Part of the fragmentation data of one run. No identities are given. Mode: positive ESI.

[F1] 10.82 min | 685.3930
(133.0876, 9), (177.1117, 7), (208.9321, 6), (308.8467, 7), (353.2945, 6), (354.2795, 6), (359.1727, 7), (419.2838, 6), (431.1548, 9), (433.7172, 6), (544.8237, 7), (550.2422, 5), (559.7491, 8), (624.8870, 8), (625.3957, 6), (683.3947, 14), (683.4377, 11), (685.4016, 100)

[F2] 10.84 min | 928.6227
(133.0837, 20), (164.1233, 13), (165.0909, 12), (193.1217, 15), (202.0883, 11), (233.1907, 56), (273.8243, 13), (277.2207, 29), (356.1720, 15), (446.7233, 14), (462.1345, 12), (471.7829, 14), (753.9022, 14), (757.4697, 14), (779.7058, 11), (924.0110, 31), (924.9991, 18), (928.6144, 100)

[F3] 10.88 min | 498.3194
(89.0595, 21), (117.1037, 6), (159.1229, 8), (177.1157, 21), (210.1343, 6), (269.9887, 8), (276.1749, 8), (305.0285, 7), (315.1745, 12), (321.2397, 8), (326.2061, 8), (407.2198, 9), (431.7711, 7), (478.2971, 8), (494.3171, 9), (495.3204, 100), (496.2724, 12), (496.3198, 31)

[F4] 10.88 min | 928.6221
(133.0906, 10), (199.0834, 7), (233.1903, 21), (258.9598, 8), (259.2047, 9), (321.9245, 7), (410.8469, 8), (537.4867, 7), (544.8914, 7), (747.0279, 11), (757.4705, 14), (758.4637, 7), (761.5751, 7), (869.7008, 6), (911.6078, 9), (923.9974, 13), (924.9908, 6), (928.6207, 100)

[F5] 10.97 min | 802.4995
(163.1146, 2), (184.8844, 2), (206.0344, 2), (221.1390, 4), (233.1861, 2), (287.1537, 7), (376.2052, 3), (391.1946, 2), (463.2476, 2), (507.2731, 2), (523.2614, 2), (551.3337, 3), (730.4066, 2), (743.4149, 2), (798.5496, 14), (799.5490, 3), (800.6200, 3), (802.5007, 100)

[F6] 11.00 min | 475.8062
(89.0594, 59), (121.0653, 81), (133.0879, 71), (165.0895, 55), (166.0930, 93), (173.0950, 83), (175.1193, 55), (221.1362, 78), (243.1552, 58), (254.1508, 71), (260.1738, 51), (326.7140, 61), (408.7446, 100), (459.2812, 84), (464.8158, 93), (465.3056, 54), (467.7842, 58), (475.8068, 65)

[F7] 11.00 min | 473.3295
(89.0611, 31), (121.0672, 12), (133.0843, 35), (177.1124, 35), (209.1150, 13), (233.1881, 44), (276.1596, 14), (277.2176, 13), (278.2285, 15), (359.2083, 100), (360.2131, 18), (408.7498, 14), (411.2178, 16), (452.2312, 17), (459.2841, 14), (464.8145, 19), (471.3303, 42), (473.3316, 23)

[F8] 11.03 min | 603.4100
(89.0599, 48), (131.0716, 24), (133.0867, 28), (147.0760, 16), (149.0964, 18), (165.0923, 19), (177.1095, 19), (218.1318, 15), (234.2006, 28), (255.1565, 25), (277.2136, 53), (297.1823, 16), (318.9448, 16), (321.2428, 19), (359.2050, 16), (447.2598, 15), (491.2929, 27), (603.4163, 100)

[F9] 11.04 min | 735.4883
(133.0840, 21), (147.0810, 12), (175.0963, 14), (177.1164, 15), (234.0684, 12), (248.2062, 14), (259.2097, 14), (277.2169, 21), (321.2486, 18), (341.1991, 15), (476.7131, 12), (609.6747, 14), (623.3602, 14), (654.3777, 18), (669.4151, 28), (670.4247, 20), (691.4624, 13), (735.4944, 100)

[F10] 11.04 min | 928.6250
(87.0435, 7), (89.0601, 21), (133.0859, 12), (203.1281, 7), (233.1844, 8), (262.9990, 7), (277.2173, 10), (291.9048, 7), (587.9999, 10), (730.5707, 7), (757.4691, 10), (764.8071, 9), (766.6125, 8), (792.0045, 7), (911.5931, 20), (924.0336, 13), (925.0189, 8), (928.6175, 100)

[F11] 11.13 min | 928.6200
(131.0675, 7), (159.1050, 7), (177.0806, 8), (177.1107, 11), (221.1446, 7), (233.1971, 7), (246.9235, 7), (277.2113, 13), (327.1988, 8), (510.6819, 11), (697.0605, 7), (757.4785, 14), (758.4731, 11), (889.1804, 8), (911.5897, 10), (923.9918, 15), (925.0243, 11), (928.6188, 100)

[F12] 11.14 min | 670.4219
(89.0593, 2), (127.0345, 2), (155.0681, 2), (169.0584, 1), (171.0586, 3), (227.1250, 2), (234.1996, 1), (259.1149, 5), (262.0751, 2), (262.1029, 2), (278.2215, 1), (597.3129, 2), (611.3761, 2), (653.7446, 1), (667.4704, 5), (668.4715, 2), (670.4207, 100)

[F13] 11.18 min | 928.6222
(89.0607, 23), (121.0691, 12), (131.0678, 16), (133.0863, 17), (165.0957, 14), (191.1080, 18), (231.1707, 15), (234.1955, 17), (353.2024, 12), (558.3596, 12), (660.5177, 17), (730.6989, 14), (757.4901, 15), (758.4750, 17), (911.5986, 14), (924.0121, 21), (925.0110, 25), (928.6268, 100)

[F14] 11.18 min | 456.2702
(89.0595, 22), (133.0897, 9), (156.0681, 9), (172.0681, 10), (173.0819, 18), (175.1087, 9), (209.1145, 9), (210.1142, 13), (226.1148, 10), (233.1916, 9), (277.2203, 12), (304.2464, 9), (387.9916, 9), (389.2091, 17), (409.2473, 11), (445.2722, 11), (453.2910, 10), (456.2724, 100)

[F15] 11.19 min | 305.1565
(80.9485, 12), (90.9764, 14), (198.1299, 10), (210.9161, 5), (212.2405, 12), (253.9957, 13), (305.1591, 100)

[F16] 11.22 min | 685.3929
(87.0421, 4), (191.0624, 4), (256.0098, 3), (275.1010, 4), (281.0535, 4), (353.2814, 9), (354.3062, 5), (372.8081, 4), (376.7254, 4), (389.0384, 5), (419.2855, 3), (553.2708, 4), (589.2121, 5), (619.8956, 5), (625.4041, 4), (682.3044, 4), (683.3908, 15), (685.3915, 100)

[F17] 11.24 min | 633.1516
(223.0628, 9), (224.0718, 5), (225.0434, 12), (226.0453, 8), (227.0466, 14), (285.0128, 6), (287.0075, 4), (297.0840, 4), (299.0788, 8), (300.0655, 8), (301.0645, 6), (355.0701, 8), (357.0714, 9), (371.1041, 15), (373.0992, 23), (432.0957, 5), (447.1208, 5), (633.1511, 100)

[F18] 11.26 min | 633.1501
(223.0635, 17), (224.0631, 7), (225.0458, 11), (285.0072, 10), (286.0009, 7), (287.0139, 9), (299.0779, 11), (300.0594, 8), (301.0633, 10), (355.0675, 11), (357.0688, 14), (371.1002, 20), (372.1016, 8), (373.1008, 21), (374.1020, 8), (375.0949, 9), (447.1147, 11), (633.1505, 100)

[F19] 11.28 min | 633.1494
(210.1224, 8), (223.0602, 15), (225.0629, 13), (236.1300, 9), (287.0055, 14), (300.0620, 13), (355.0659, 8), (357.0727, 8), (361.0272, 10), (361.2327, 8), (371.1136, 8), (373.0924, 8), (447.1206, 8), (617.3945, 11), (629.4177, 8), (629.9036, 10), (630.3949, 8), (633.1478, 100)

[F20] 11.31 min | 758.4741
(89.0597, 3), (133.0854, 2), (136.0900, 2), (188.0597, 2), (199.0916, 3), (215.0887, 3), (232.0873, 2), (243.1209, 2), (246.1120, 1), (331.1791, 2), (419.2242, 4), (463.2541, 2), (523.2807, 2), (685.3655, 2), (754.5109, 2), (755.5244, 7), (756.5162, 2), (758.4755, 100)

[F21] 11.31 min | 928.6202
(89.0583, 10), (121.0112, 11), (133.0863, 19), (150.0646, 11), (165.0930, 10), (167.1020, 11), (184.8960, 11), (243.1133, 12), (278.2241, 14), (288.0383, 11), (411.7560, 10), (544.6551, 13), (757.4722, 17), (758.4855, 33), (759.4967, 12), (912.5878, 18), (924.0208, 20), (928.6218, 100)

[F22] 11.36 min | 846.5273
(184.8880, 7), (243.1275, 4), (260.9706, 5), (303.1545, 5), (343.1591, 5), (370.8053, 6), (391.1910, 4), (423.1113, 4), (523.2723, 5), (713.4469, 8), (774.4324, 6), (808.0002, 16), (813.6614, 5), (842.5763, 8), (843.5593, 5), (843.6014, 5), (844.5898, 4), (846.5241, 100)

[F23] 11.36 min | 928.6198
(133.0829, 26), (151.0743, 8), (177.1149, 8), (221.1460, 10), (233.1916, 39), (295.0209, 7), (490.7263, 7), (625.3929, 14), (673.4475, 6), (757.4952, 15), (801.4982, 6), (875.1916, 7), (911.6127, 15), (913.6165, 10), (923.9961, 11), (925.0261, 6), (926.1156, 8), (928.6212, 100)

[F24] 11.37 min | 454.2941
(121.1003, 28), (147.0991, 25), (165.0909, 26), (177.1165, 26), (188.1042, 53), (210.1187, 75), (254.1408, 21), (284.8094, 23), (299.1817, 22), (320.8470, 21), (326.2082, 26), (376.2078, 23), (389.2158, 47), (389.7169, 26), (445.2837, 50), (451.2939, 100), (451.3426, 26), (452.3026, 29)

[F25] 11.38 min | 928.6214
(87.0434, 7), (133.0854, 13), (133.1519, 7), (150.0681, 8), (242.9296, 7), (277.2232, 10), (406.2235, 11), (418.8934, 9), (706.0706, 12), (757.4575, 22), (757.5007, 12), (758.4553, 10), (770.5480, 7), (801.5416, 10), (911.7006, 10), (912.5922, 11), (913.6014, 10), (928.6227, 100)

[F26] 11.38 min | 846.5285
(177.1121, 3), (271.1506, 4), (273.1349, 3), (287.1456, 5), (289.1397, 3), (312.9973, 4), (347.1577, 5), (375.2027, 4), (523.2636, 4), (623.3857, 3), (713.4296, 4), (774.4283, 4), (807.9927, 6), (810.0556, 4), (842.5787, 10), (843.5742, 4), (844.5754, 4), (846.5261, 100)

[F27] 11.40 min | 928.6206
(115.0750, 9), (133.0766, 8), (147.0792, 11), (233.1920, 24), (234.1753, 10), (259.2046, 8), (284.8126, 9), (446.7007, 8), (669.4213, 9), (746.0462, 10), (746.7454, 9), (757.4557, 17), (757.4984, 9), (758.4644, 14), (833.5222, 11), (924.0177, 13), (926.5920, 11), (928.6198, 100)

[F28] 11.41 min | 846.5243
(87.0480, 4), (216.1008, 4), (221.1368, 3), (228.1483, 4), (350.9426, 5), (419.2307, 4), (421.8235, 3), (587.8486, 3), (611.3226, 7), (625.4062, 4), (713.4387, 4), (713.4739, 3), (714.4518, 6), (808.0074, 18), (809.0057, 5), (842.5748, 17), (843.5543, 4), (846.5308, 100)

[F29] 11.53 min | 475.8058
(89.0587, 59), (121.0668, 30), (133.0860, 100), (165.0876, 28), (188.1003, 42), (233.1872, 27), (243.1162, 27), (326.2106, 32), (331.1726, 29), (392.2526, 25), (409.2582, 33), (411.2275, 36), (412.2561, 29), (451.2415, 26), (459.2800, 70), (467.3001, 25), (467.7857, 25), (475.8026, 33)

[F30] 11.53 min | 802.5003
(127.0342, 2), (134.0860, 2), (171.0573, 1), (199.0972, 3), (271.1522, 3), (287.1523, 2), (321.2486, 1), (323.2437, 2), (464.2667, 2), (479.2476, 3), (551.3024, 3), (669.3958, 2), (719.0680, 1), (741.4423, 1), (798.5421, 7), (799.4785, 2), (799.5515, 9), (802.5002, 100)

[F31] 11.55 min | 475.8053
(89.0593, 100), (133.0860, 90), (165.0874, 37), (221.1380, 52), (229.1023, 31), (234.1933, 51), (277.2182, 32), (311.2716, 32), (326.2328, 34), (349.2219, 26), (370.2371, 31), (392.2302, 28), (407.2097, 34), (411.2299, 91), (454.2798, 28), (459.2859, 53), (464.8074, 36), (467.2934, 51)

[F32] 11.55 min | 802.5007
(169.0841, 2), (171.0713, 3), (188.0637, 3), (257.1300, 2), (259.1168, 2), (271.1477, 3), (375.1905, 2), (391.1898, 3), (463.2488, 3), (523.2635, 4), (551.2869, 2), (567.2907, 2), (669.4177, 3), (729.4143, 4), (798.5419, 6), (798.7744, 2), (799.5491, 7), (802.5032, 100)

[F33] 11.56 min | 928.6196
(121.0670, 17), (135.1037, 10), (147.0815, 9), (179.1381, 9), (233.1917, 20), (378.8199, 9), (427.7129, 9), (439.2608, 8), (565.9390, 10), (625.3988, 10), (735.9518, 8), (757.4209, 9), (757.4883, 13), (758.4799, 7), (912.5939, 9), (924.0373, 8), (925.0131, 9), (928.6198, 100)

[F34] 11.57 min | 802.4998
(113.1415, 2), (215.0926, 2), (271.1540, 5), (282.0958, 3), (303.1414, 3), (331.1683, 5), (342.7761, 2), (375.1952, 6), (391.2013, 3), (405.2563, 2), (419.2246, 3), (463.2488, 6), (669.4107, 2), (729.4097, 2), (781.5430, 3), (798.5498, 9), (799.5533, 5), (802.4986, 100)

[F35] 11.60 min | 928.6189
(89.0602, 12), (131.0691, 8), (133.0818, 10), (147.0811, 11), (149.1316, 8), (165.0722, 7), (233.1904, 9), (277.0881, 8), (277.2148, 32), (283.2664, 8), (377.1889, 7), (507.3296, 9), (713.4367, 10), (757.4667, 18), (758.4644, 9), (911.6029, 11), (924.0353, 9), (928.6183, 100)

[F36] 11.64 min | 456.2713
(113.1353, 8), (133.0900, 8), (165.0877, 9), (177.1134, 6), (188.1039, 12), (254.1474, 9), (261.1556, 8), (282.1760, 7), (326.2054, 9), (352.1252, 8), (389.2202, 12), (400.7419, 9), (407.2096, 8), (414.8005, 7), (445.2769, 13), (445.7725, 7), (446.2787, 8), (456.2711, 100)

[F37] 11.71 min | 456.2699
(89.0634, 12), (93.0602, 8), (102.0698, 7), (121.0663, 7), (147.0858, 7), (166.0922, 9), (188.1048, 10), (199.0179, 8), (221.1372, 8), (232.1219, 8), (255.1428, 8), (287.0986, 8), (298.1731, 8), (304.1904, 15), (424.7253, 9), (445.2696, 14), (453.7789, 12), (456.2664, 100)

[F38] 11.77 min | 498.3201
(89.0625, 15), (133.0843, 8), (134.0863, 7), (177.1130, 7), (232.1292, 13), (253.8858, 7), (326.1999, 6), (331.1683, 6), (368.7635, 6), (431.7702, 6), (433.7449, 6), (487.3271, 16), (489.3015, 12), (489.8118, 7), (494.3156, 6), (495.3203, 100), (496.2673, 9), (496.3224, 29)

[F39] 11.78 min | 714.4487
(127.0379, 2), (155.0687, 2), (171.0604, 2), (199.0915, 3), (243.1184, 3), (262.1065, 2), (375.1993, 2), (463.2536, 5), (641.3560, 4), (693.4746, 2), (710.4985, 4), (711.5066, 3), (714.4493, 100)

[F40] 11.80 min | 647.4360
(131.0716, 29), (133.0873, 94), (149.0658, 19), (177.1133, 73), (191.1119, 32), (209.1263, 20), (221.1478, 32), (233.1900, 37), (250.1313, 19), (277.2115, 38), (278.2173, 57), (321.2364, 22), (361.0810, 22), (370.7085, 23), (478.7170, 24), (581.3537, 33), (645.4404, 29), (647.4449, 100)

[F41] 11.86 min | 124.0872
(116.0172, 17), (124.0883, 100)

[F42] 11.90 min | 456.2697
(80.9455, 7), (90.0702, 6), (91.0538, 5), (148.0812, 5), (155.0993, 5), (170.0912, 6), (177.1122, 7), (182.0951, 5), (209.1059, 6), (210.1210, 5), (304.7004, 6), (320.1861, 6), (326.8626, 5), (391.1947, 7), (436.2219, 7), (445.2807, 17), (445.7736, 5), (456.2686, 100)

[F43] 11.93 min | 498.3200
(133.0869, 8), (177.1125, 5), (210.1177, 6), (233.1869, 5), (234.1969, 5), (243.1486, 5), (259.1634, 5), (277.2300, 7), (326.2141, 6), (430.7643, 11), (433.2530, 8), (487.3294, 9), (487.3649, 5), (494.3140, 5), (495.2549, 13), (495.3199, 100), (496.3235, 23), (498.3208, 6)

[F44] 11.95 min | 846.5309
(133.0884, 3), (233.1955, 5), (234.2110, 3), (259.1203, 3), (260.1250, 4), (287.1423, 3), (331.1563, 3), (375.1996, 3), (419.2196, 3), (713.4493, 4), (733.4054, 3), (773.4260, 5), (807.9905, 7), (825.5624, 4), (842.5778, 18), (843.5647, 26), (844.5629, 10), (846.5277, 100)

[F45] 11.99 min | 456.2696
(88.0444, 4), (131.0725, 4), (147.0853, 4), (162.9039, 4), (166.0938, 5), (205.0759, 3), (226.1175, 5), (248.1329, 6), (277.2184, 5), (287.9558, 3), (309.1859, 4), (331.1667, 3), (389.2178, 4), (445.2811, 7), (445.7852, 4), (445.8131, 5), (453.7999, 6), (456.2693, 100)

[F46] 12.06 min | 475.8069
(89.0609, 84), (121.0640, 68), (133.0850, 74), (177.1111, 100), (221.1416, 26), (233.1884, 38), (277.2158, 77), (278.2165, 29), (304.6814, 26), (411.2206, 27), (411.4265, 26), (459.2824, 74), (464.8175, 100), (465.3062, 35), (467.2862, 80), (467.7939, 62), (473.3249, 42), (475.8073, 52)

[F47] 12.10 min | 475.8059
(89.0605, 49), (121.0641, 88), (133.0838, 98), (177.1291, 63), (221.1362, 51), (233.1871, 56), (254.1443, 50), (277.2166, 72), (314.1643, 47), (408.7543, 46), (409.2483, 52), (411.2331, 45), (451.2319, 49), (459.2776, 62), (460.2800, 69), (464.8220, 54), (467.2924, 100), (473.2467, 45)

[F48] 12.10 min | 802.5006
(199.0943, 3), (243.1120, 1), (281.1772, 2), (287.1445, 2), (303.1570, 2), (331.1618, 1), (350.7569, 2), (375.1999, 2), (497.2207, 1), (523.2598, 2), (567.2941, 3), (595.3350, 1), (660.6950, 1), (781.5262, 2), (798.5478, 16), (799.5546, 7), (800.4956, 2), (802.4990, 100)

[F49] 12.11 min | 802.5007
(90.0606, 3), (155.0707, 3), (188.0719, 3), (233.1895, 3), (246.1066, 3), (271.1513, 4), (287.1473, 5), (331.1687, 3), (375.1958, 5), (463.2571, 4), (523.2797, 4), (551.3021, 3), (567.2927, 3), (781.5278, 3), (798.5557, 8), (799.5303, 7), (800.5474, 5), (802.5013, 100)

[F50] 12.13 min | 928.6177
(89.0597, 24), (90.0654, 6), (133.0849, 8), (135.0786, 6), (178.0971, 6), (233.1890, 25), (277.2122, 8), (452.2032, 7), (713.4713, 9), (757.4769, 44), (758.4692, 20), (760.0705, 6), (801.4990, 8), (809.1672, 6), (912.5828, 7), (924.0027, 10), (924.0560, 7), (928.6207, 100)

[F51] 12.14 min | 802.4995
(127.0368, 4), (133.0855, 2), (185.0808, 2), (199.0860, 2), (233.1874, 2), (243.1166, 2), (262.1000, 2), (271.1507, 5), (331.1682, 4), (419.2230, 2), (479.2404, 3), (567.3214, 2), (669.4178, 2), (781.5173, 3), (798.5394, 4), (799.5236, 4), (799.5744, 2), (802.5018, 100)

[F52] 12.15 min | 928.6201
(89.0634, 10), (121.0672, 11), (133.0844, 19), (165.0892, 17), (177.1099, 11), (206.0036, 11), (233.1808, 9), (236.1606, 9), (277.2192, 23), (498.3763, 7), (661.3212, 7), (711.4593, 7), (713.4578, 7), (757.4786, 35), (911.5898, 8), (912.5922, 11), (926.5721, 7), (928.6213, 100)

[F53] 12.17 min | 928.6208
(89.0638, 12), (107.0733, 6), (131.0732, 6), (133.0841, 12), (233.1884, 22), (277.2176, 12), (296.2721, 9), (397.2445, 5), (507.2779, 8), (569.7045, 5), (625.3948, 5), (670.4273, 6), (757.4675, 20), (758.4753, 15), (759.4783, 9), (911.5721, 8), (924.0837, 6), (928.6200, 100)

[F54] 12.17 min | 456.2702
(89.0584, 12), (172.0744, 5), (177.1274, 6), (185.8887, 5), (190.9064, 8), (210.1210, 6), (232.1257, 7), (270.1722, 10), (283.1703, 8), (329.1587, 6), (369.8864, 8), (388.2653, 7), (421.8137, 6), (445.2724, 6), (446.2871, 14), (454.2951, 6), (454.3407, 6), (456.2708, 100)

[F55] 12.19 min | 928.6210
(89.0616, 9), (113.1296, 6), (133.0901, 13), (140.0701, 5), (233.1876, 18), (277.2185, 5), (278.2224, 9), (586.2703, 6), (625.3620, 5), (668.7219, 5), (713.4651, 6), (755.4728, 5), (757.4734, 22), (758.4793, 15), (759.4789, 7), (911.5754, 7), (912.5891, 6), (928.6230, 100)

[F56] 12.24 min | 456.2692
(89.0592, 22), (133.1036, 8), (135.0744, 10), (146.0918, 11), (166.0921, 13), (219.7891, 11), (221.1400, 14), (232.1249, 9), (254.1482, 18), (261.1352, 13), (264.0942, 9), (277.1763, 8), (277.2114, 12), (278.2285, 8), (389.2140, 12), (423.2707, 10), (451.2301, 12), (456.2686, 100)

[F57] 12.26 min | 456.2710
(89.0597, 13), (124.0824, 7), (163.1091, 5), (166.0906, 7), (185.1298, 6), (188.1052, 7), (197.1095, 5), (215.0859, 7), (271.1550, 8), (276.1506, 6), (314.8062, 6), (389.2162, 12), (395.2133, 6), (407.2219, 8), (451.2312, 7), (453.7957, 8), (454.2911, 6), (456.2715, 100)

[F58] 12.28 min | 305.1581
(90.9761, 4), (153.0391, 3), (183.0589, 4), (244.9076, 3), (303.1000, 4), (303.1437, 6), (305.1581, 100)

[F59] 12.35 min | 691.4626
(133.0812, 52), (159.1158, 22), (184.8858, 23), (233.1911, 26), (234.1916, 21), (242.1822, 26), (259.1954, 24), (265.1834, 23), (277.2161, 49), (307.1862, 27), (321.2408, 22), (352.8981, 23), (577.1972, 26), (609.3477, 23), (625.3933, 35), (688.2957, 23), (688.3912, 65), (691.4680, 100)

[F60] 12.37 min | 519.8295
(89.0593, 89), (133.0851, 100), (166.0887, 35), (177.1131, 47), (210.1104, 32), (265.1718, 33), (276.1689, 34), (277.2170, 51), (305.1972, 33), (388.2686, 39), (452.7729, 90), (453.2706, 35), (455.2522, 47), (509.3434, 57), (511.3279, 60), (511.8186, 51), (517.3514, 40), (519.8340, 72)

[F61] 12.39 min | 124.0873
(123.6357, 3), (123.9632, 11), (124.0868, 100), (124.2910, 5)

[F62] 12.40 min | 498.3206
(89.0594, 4), (133.0844, 18), (165.0899, 4), (188.1077, 5), (233.1897, 9), (254.1463, 5), (278.2174, 4), (304.1933, 5), (431.2615, 10), (433.2500, 7), (487.3221, 7), (489.3048, 7), (489.8032, 10), (494.3170, 4), (495.2524, 6), (495.3186, 100), (496.3221, 34), (498.3197, 6)

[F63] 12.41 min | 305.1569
(91.0550, 4), (303.1138, 3), (303.1436, 25), (305.1571, 100)

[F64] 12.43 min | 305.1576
(80.9476, 3), (113.0514, 4), (138.1364, 4), (173.0107, 4), (184.8908, 2), (236.9442, 3), (260.9936, 2), (281.8852, 2), (303.1450, 8), (303.1788, 4), (305.1552, 100)

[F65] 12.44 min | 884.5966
(89.0608, 10), (133.0838, 8), (149.0964, 5), (165.0929, 3), (177.1263, 3), (233.1920, 15), (234.1889, 3), (271.1501, 4), (277.2167, 10), (287.1479, 4), (321.2491, 3), (683.3873, 3), (713.4504, 16), (714.4521, 11), (715.4517, 4), (867.5606, 7), (868.6004, 3), (884.5997, 100)

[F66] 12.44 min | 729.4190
(90.9791, 4), (184.8297, 4), (184.8904, 4), (186.1298, 4), (203.0528, 4), (381.2538, 4), (422.9857, 4), (488.1230, 4), (565.3320, 4), (610.8509, 5), (641.3047, 4), (669.3822, 7), (669.4380, 6), (670.4171, 4), (682.6598, 5), (727.3762, 7), (727.4315, 23), (729.4238, 100)

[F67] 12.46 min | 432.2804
(89.0614, 23), (133.0860, 16), (149.0939, 16), (165.0934, 29), (166.0890, 23), (177.1078, 16), (221.1431, 28), (221.8842, 16), (252.8858, 16), (266.1518, 26), (309.1723, 17), (327.1650, 16), (335.6507, 15), (371.2304, 27), (397.2461, 19), (415.2578, 100), (416.2593, 23), (423.2540, 17)

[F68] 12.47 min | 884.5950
(89.0604, 8), (121.0651, 6), (122.0732, 3), (133.0839, 5), (177.1117, 4), (233.1900, 9), (253.1396, 3), (265.1708, 3), (277.2280, 3), (278.2196, 3), (639.3959, 3), (655.3672, 3), (713.4436, 16), (714.4515, 12), (758.4781, 3), (867.5539, 5), (868.5613, 5), (884.5936, 100)

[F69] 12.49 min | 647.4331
(87.0446, 23), (121.0641, 25), (131.0728, 27), (133.0902, 56), (167.1080, 33), (175.0930, 28), (190.9002, 24), (201.1091, 29), (233.1917, 52), (234.1934, 29), (277.2115, 59), (278.2217, 39), (321.2455, 27), (481.2611, 29), (535.3107, 38), (581.3685, 30), (644.3607, 41), (647.4256, 100)

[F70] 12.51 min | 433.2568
(89.0601, 17), (121.0274, 10), (133.0470, 12), (160.0729, 16), (177.1084, 32), (181.9651, 10), (241.1388, 13), (243.1512, 14), (304.1997, 11), (320.8575, 12), (326.7148, 17), (328.2173, 11), (391.1965, 11), (407.2006, 17), (415.2522, 100), (416.2554, 12), (417.2596, 14), (431.1344, 10)

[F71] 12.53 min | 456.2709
(89.0592, 11), (121.0639, 5), (188.0973, 10), (209.1188, 5), (233.1872, 9), (277.2149, 8), (282.1844, 5), (287.1727, 5), (315.1835, 6), (326.2050, 8), (389.2238, 6), (416.6831, 5), (423.2628, 5), (431.8937, 6), (445.2783, 10), (451.2262, 5), (453.7964, 5), (456.2704, 100)

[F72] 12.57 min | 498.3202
(89.0596, 7), (133.0875, 10), (155.0695, 4), (166.0917, 6), (177.1149, 8), (277.2202, 5), (284.8098, 6), (430.7636, 4), (431.2472, 4), (433.2503, 8), (451.2262, 5), (481.2627, 4), (487.3278, 4), (489.3046, 5), (489.8137, 7), (495.3228, 100), (496.3241, 31), (498.3227, 6)

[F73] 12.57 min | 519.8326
(89.0582, 75), (133.0851, 100), (134.0890, 30), (190.9027, 35), (221.1337, 25), (260.2163, 22), (277.2268, 51), (370.2442, 25), (453.2905, 30), (455.7554, 33), (503.3107, 26), (508.8454, 32), (511.3127, 61), (511.8269, 25), (512.3214, 38), (516.3309, 31), (517.3560, 59), (519.8295, 61)

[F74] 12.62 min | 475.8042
(89.0602, 100), (113.1348, 30), (133.0882, 87), (165.0879, 27), (166.0985, 34), (177.1146, 39), (199.1263, 37), (233.1895, 49), (254.1423, 39), (321.2416, 33), (367.7736, 28), (408.7557, 43), (411.2367, 28), (411.7312, 35), (459.2784, 28), (467.7912, 32), (468.2969, 32), (473.3318, 31)

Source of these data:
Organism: Citrus sinensis
Instrument: maXis 4G
Sample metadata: material: leaf; extract: ethanol (100%)
Title: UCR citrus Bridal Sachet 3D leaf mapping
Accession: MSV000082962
